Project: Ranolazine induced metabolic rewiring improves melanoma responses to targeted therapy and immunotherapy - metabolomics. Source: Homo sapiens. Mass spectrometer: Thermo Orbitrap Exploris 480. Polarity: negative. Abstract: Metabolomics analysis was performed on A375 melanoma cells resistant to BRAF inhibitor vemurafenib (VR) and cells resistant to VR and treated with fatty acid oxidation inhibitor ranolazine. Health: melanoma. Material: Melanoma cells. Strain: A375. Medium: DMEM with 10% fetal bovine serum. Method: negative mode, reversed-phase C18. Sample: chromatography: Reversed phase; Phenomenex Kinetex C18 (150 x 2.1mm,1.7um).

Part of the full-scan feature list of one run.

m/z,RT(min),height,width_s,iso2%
812.932,0.70,1.2e5,3,-
201.071,0.70,1.1e5,4,-
879.044,0.71,6.7e5,3,-
156.991,0.71,6.6e5,10,-
70.338,0.71,4.3e5,3,-
854.999,0.71,4.0e5,4,-
514.952,0.71,3.9e5,4,-
865.028,0.71,3.7e5,3,-
486.006,0.71,3.6e5,2,-
426.982,0.71,3.4e5,4,-
590.989,0.71,3.3e5,2,-
121.030,0.71,3.2e5,27,-
947.031,0.71,3.1e5,2,-
596.955,0.71,2.9e5,4,-
748.990,0.71,2.5e5,1,-
946.948,0.71,2.3e5,3,-
922.987,0.71,2.0e5,2,-
889.994,0.71,1.9e5,4,-
956.976,0.71,1.8e5,4,-
838.002,0.71,1.4e5,3,-
879.003,0.71,1.2e5,1,-
796.958,0.71,5.7e5,4,-
878.961,0.71,4.0e5,3,-
692.973,0.71,3.2e5,4,-
115.051,0.71,2.7e5,23,-
961.048,0.71,2.7e5,2,-
143.108,0.71,2.7e5,9,-
79.449,0.71,2.3e5,3,-
830.994,0.71,2.2e5,2,-
760.976,0.71,2.2e5,4,-
710.968,0.71,2.0e5,2,-
755.998,0.71,2.0e5,3,-
767.979,0.71,1.7e5,4,-
894.935,0.71,1.5e5,2,-
707.989,0.71,1.5e5,2,-
673.953,0.71,1.4e5,2,-
626.945,0.71,1.3e5,3,-
100.934,0.72,5.9e5,3,-
716.997,0.72,5.9e5,3,-
181.072,0.72,5.9e5,3,-
130.944,0.72,4.2e5,3,-
306.981,0.72,3.8e5,8,-
101.024,0.72,3.2e5,29,-
792.972,0.72,3.0e5,3,-
960.964,0.72,3.0e5,2,-
813.016,0.72,3.0e5,3,-
538.975,0.72,2.8e5,3,-
802.014,0.72,2.5e5,4,-
874.973,0.72,2.4e5,5,-
823.986,0.72,2.0e5,2,-
719.970,0.72,1.9e5,5,-
859.972,0.72,1.9e5,2,-
637.967,0.72,1.8e5,4,-
772.952,0.72,1.6e5,4,-
717.017,0.72,1.5e5,2,-
851.008,0.72,1.3e5,3,-
234.976,0.72,1.3e5,3,-
970.994,0.72,2.6e5,4,-
843.016,0.72,2.3e5,2,-
374.969,0.72,2.2e5,3,-
904.009,0.72,2.1e5,4,-
688.011,0.72,2.1e5,2,-
129.092,0.72,2.1e5,4,-
621.025,0.72,2.0e5,4,-
708.947,0.72,2.0e5,3,-
871.995,0.72,1.9e5,2,-
919.961,0.72,1.9e5,2,-
730.929,0.72,1.8e5,3,-
895.998,0.72,1.8e5,2,-
404.998,0.72,1.7e5,6,-
822.961,0.72,1.7e5,6,-
904.964,0.72,1.6e5,4,-
544.941,0.72,1.5e5,3,-
679.010,0.72,1.4e5,4,-
883.975,0.72,1.3e5,2,-
76.256,0.72,1.3e5,3,-
71.014,0.72,1.2e5,2,-
932.027,0.72,1.0e5,2,-
740.003,0.73,3.4e5,6,-
685.976,0.73,3.1e5,2,-
842.977,0.73,2.2e5,2,-
644.975,0.73,2.1e5,4,-
690.949,0.73,1.9e5,5,-
472.037,0.73,1.9e5,1,-
686.018,0.73,1.8e5,2,-
847.989,0.73,1.6e5,5,-
101.061,0.73,3.0e5,4,-
761.013,0.73,2.3e5,4,-
884.017,0.73,2.3e5,2,-
849.983,0.73,1.6e5,2,-
114.020,0.73,1.5e5,6,-
806.987,0.74,6.7e5,6,-
888.990,0.74,5.1e5,6,-
918.979,0.74,2.6e5,4,-
731.951,0.74,2.2e5,6,-
913.039,0.74,1.0e5,2,-
836.951,0.74,1.0e5,2,-
809.022,0.74,2.2e5,4,-
727.019,0.74,1.8e5,4,-
672.944,0.74,1.7e5,3,-
